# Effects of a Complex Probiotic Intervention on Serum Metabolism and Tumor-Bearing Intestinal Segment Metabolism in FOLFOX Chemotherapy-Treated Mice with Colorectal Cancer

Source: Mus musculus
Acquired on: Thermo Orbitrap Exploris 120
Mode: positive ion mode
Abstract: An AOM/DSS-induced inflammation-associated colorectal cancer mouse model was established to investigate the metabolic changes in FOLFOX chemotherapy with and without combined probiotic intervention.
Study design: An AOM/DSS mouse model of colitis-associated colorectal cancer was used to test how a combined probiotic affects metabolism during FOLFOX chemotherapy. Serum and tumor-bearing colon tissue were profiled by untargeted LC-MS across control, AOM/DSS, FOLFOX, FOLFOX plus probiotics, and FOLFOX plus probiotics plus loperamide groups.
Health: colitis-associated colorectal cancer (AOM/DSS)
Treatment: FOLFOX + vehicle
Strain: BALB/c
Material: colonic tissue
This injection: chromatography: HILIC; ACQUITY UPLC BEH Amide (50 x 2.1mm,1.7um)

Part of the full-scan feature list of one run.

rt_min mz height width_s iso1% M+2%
1.60 334.112 2.0e5 3 - -
1.60 847.607 2.0e5 7 59 -
1.60 210.079 1.9e5 5 - -
1.61 312.130 2.2e6 5 13 -
1.61 833.650 1.9e6 6 50 -
1.61 835.665 1.7e6 6 54 15
1.61 293.059 1.4e6 14 16 -
1.61 70.065 1.2e6 22 - -
1.61 851.638 1.1e6 6 53 17
1.61 90.410 7.6e5 7 - -
1.61 180.088 6.0e5 6 - -
1.61 136.062 5.7e5 24 - -
1.61 244.190 5.3e5 5 - -
1.61 303.173 4.7e5 5 - -
1.61 88.076 4.1e5 33 - -
1.61 90.521 4.0e5 8 - -
1.61 779.606 3.8e5 9 77 -
1.61 831.633 3.1e5 6 - -
1.61 85.029 2.5e5 10 - -
1.61 126.102 2.4e5 23 - -
1.62 83.060 2.4e6 21 - -
1.62 799.668 1.4e6 8 47 19
1.62 849.624 1.4e6 6 52 -
1.62 90.186 1.1e6 4 - -
1.62 78.175 8.1e5 3 - -
1.62 394.295 6.4e5 7 25 -
1.62 744.551 6.0e5 20 - -
1.62 90.297 5.2e5 8 - -
1.62 580.360 2.6e5 12 - -
1.62 299.305 2.6e5 3 - -
1.62 219.076 2.5e5 7 - -
1.62 332.261 2.3e5 5 - -
1.62 123.940 1.9e5 13 - -
1.62 407.203 1.8e5 5 - -
1.62 452.260 1.7e5 5 - -
1.63 386.326 2.4e6 7 24 -
1.63 112.050 2.1e6 5 - -
1.63 396.311 1.8e6 7 28 -
1.63 464.386 1.2e6 7 25 -
1.63 118.032 9.5e5 15 - -
1.63 416.300 3.7e5 6 - -
1.63 384.310 3.2e5 8 - -
1.63 823.606 2.9e5 5 - -
1.63 88.050 2.8e5 23 - -
1.63 129.102 2.5e5 27 - -
1.63 330.247 2.4e5 7 - -
1.63 380.185 1.9e5 3 - -
1.63 335.127 1.8e5 3 - -
1.63 139.914 1.7e5 11 - -
1.64 707.592 1.7e6 12 17 -
1.64 81.290 1.2e6 3 - -
1.64 440.337 5.9e5 7 38 -
1.64 797.653 4.8e5 8 47 -
1.64 547.340 4.1e5 4 43 -
1.64 165.065 3.7e5 35 - -
1.64 821.591 2.9e5 7 50 -
1.64 431.274 2.4e5 5 - -
1.64 168.025 2.4e5 18 - -
1.64 302.063 2.4e5 11 - -
1.64 431.311 2.3e5 4 - -
1.64 275.048 1.8e5 11 - -
1.64 125.107 1.7e5 21 - -
1.65 358.295 1.5e6 7 21 -
1.65 781.621 7.7e5 7 48 -
1.65 336.070 3.3e5 5 - -
1.65 771.639 3.2e5 5 - -
1.65 382.295 2.7e5 6 - -
1.65 87.071 2.1e5 5 - -
1.65 773.654 1.9e5 5 - -
1.65 328.230 1.7e5 4 - -
1.66 259.103 1.9e6 5 9 -
1.66 755.605 9.7e5 6 52 -
1.66 115.086 4.5e5 7 - -
1.66 769.613 2.2e5 4 - -
1.66 139.988 1.9e5 24 - -
1.67 745.622 1.1e6 5 32 12
1.67 77.951 1.1e6 3 - -
1.67 392.279 9.1e5 7 28 -
1.67 438.321 5.6e5 8 35 -
1.67 566.426 4.1e5 10 - -
1.67 130.159 4.0e5 32 - -
1.67 414.321 3.9e5 9 - -
1.67 826.504 3.5e5 7 - -
1.67 795.577 2.8e5 5 - -
1.67 84.181 2.3e5 5 - -
1.67 761.521 1.7e5 6 - -
1.69 767.544 9.3e5 7 - -
1.69 743.606 7.8e5 5 51 -
1.69 436.355 7.6e5 4 - -
1.69 677.560 3.9e5 4 - -
1.69 84.064 1.7e5 23 - -
1.70 81.290 2.6e6 4 - -
1.70 753.589 2.4e6 7 43 -
1.70 769.561 2.0e6 7 46 19
1.70 81.066 1.3e6 5 - -
1.70 751.574 1.2e6 7 52 -
1.70 81.401 1.1e6 5 - -
1.70 81.178 5.4e5 5 - -
1.70 729.074 5.2e5 4 - -
1.70 536.405 4.9e5 6 - -
1.70 548.407 3.3e5 6 - -
1.70 206.077 3.0e5 14 - -
1.70 434.339 3.0e5 5 - -
1.70 522.391 2.9e5 4 - -
1.70 82.504 2.7e5 4 - -
1.70 222.055 2.6e5 8 - -
1.70 510.379 1.9e5 5 - -
1.70 390.263 1.9e5 3 - -
1.71 704.512 1.7e6 5 22 -
1.71 264.107 1.6e6 11 - -
1.71 368.279 1.4e6 5 24 -
1.71 302.214 1.0e6 5 - -
1.71 183.061 9.2e5 26 - -
1.71 726.056 6.8e5 6 - -
1.71 761.634 6.4e5 8 35 -
1.71 1076.838 5.8e5 3 112 -
1.71 356.279 5.3e5 9 - -
1.71 329.149 5.0e5 4 - -
1.71 739.574 5.0e5 5 48 -
1.71 716.574 4.7e5 5 - -
1.71 988.652 4.2e5 5 - -
1.71 736.571 3.8e5 6 - -
1.71 200.996 3.8e5 23 - -
1.71 484.363 3.8e5 5 - -
1.71 79.733 3.7e5 5 - -
1.71 1073.833 3.5e5 4 149 -
1.71 534.392 3.1e5 4 - -
1.71 81.513 2.6e5 3 - -
1.71 788.540 2.5e5 6 - -
1.71 737.061 2.3e5 3 - -
1.71 726.602 1.9e5 5 - -
1.71 1078.845 1.9e5 5 136 -
1.71 765.527 1.8e5 21 - -
1.71 567.430 1.7e5 7 - -
1.72 722.546 1.5e6 4 85 -
1.72 1065.848 1.3e6 4 126 -
1.72 739.513 1.0e6 7 44 -
1.72 520.376 9.8e5 6 31 -
1.72 80.618 9.1e5 6 - -
1.72 142.035 8.7e5 26 - -
1.72 82.393 7.0e5 7 - -
1.72 383.789 5.9e5 6 43 -
1.72 391.777 4.8e5 5 - -
1.72 1084.823 4.2e5 5 132 -
1.72 80.729 3.8e5 6 - -
1.72 176.018 3.1e5 4 - -
1.72 714.055 2.9e5 5 - -
1.72 804.517 2.9e5 5 - -
1.72 412.305 2.7e5 9 - -
1.72 801.543 2.6e5 6 - -
1.72 810.531 2.5e5 6 - -
1.72 734.041 2.5e5 3 - -
1.72 1109.840 2.4e5 4 - -
1.72 532.374 2.4e5 5 - -
1.72 755.543 2.2e5 5 - -
1.72 160.045 1.7e5 17 - -
1.73 77.951 2.2e6 4 - -
1.73 714.560 2.0e6 5 101 -
1.73 723.543 1.7e6 6 37 -
1.73 716.060 6.9e5 5 - -
1.73 148.042 6.2e5 6 - -
1.73 175.895 5.1e5 7 - -
1.73 78.510 4.1e5 5 - -
1.73 574.376 3.9e5 5 - -
1.73 1065.340 3.0e5 3 - -
1.73 518.360 2.9e5 5 - -
1.73 176.146 2.4e5 6 - -
1.73 199.039 1.8e5 13 - -
1.73 777.496 1.8e5 6 - -
1.73 100.112 1.6e5 27 - -
1.74 410.290 2.0e6 5 27 -
1.74 76.618 1.1e6 5 - -
1.74 300.199 8.9e5 5 - -
1.74 711.543 6.6e5 6 52 -
1.74 727.515 6.2e5 5 - -
1.74 371.264 4.8e5 6 39 -
1.74 76.730 4.4e5 5 - -
1.74 1004.626 3.0e5 5 - -
1.74 516.341 3.0e5 5 - -
1.74 687.541 2.7e5 5 - -
1.74 699.540 2.3e5 3 - -
1.74 265.111 2.3e5 9 - -
1.74 634.479 1.9e5 5 - -
1.75 87.044 1.3e6 4 - -
1.75 1168.895 6.9e5 3 - -
1.75 590.320 5.7e5 5 - -
1.75 199.999 5.7e5 23 - -
1.75 1166.881 4.9e5 3 - -
1.75 154.168 4.2e5 4 - -
1.75 606.294 3.8e5 5 - -
1.75 697.521 3.7e5 3 - -
1.75 528.340 3.2e5 3 - -
1.75 408.323 3.1e5 4 - -
1.75 302.174 2.3e5 6 - -
1.76 492.345 2.5e6 5 31 -
1.76 566.322 1.7e6 5 29 -
1.76 582.294 1.3e6 5 34 -
1.76 148.075 1.1e6 4 - -
1.76 124.024 6.7e5 26 - -
1.76 166.051 6.3e5 24 - -
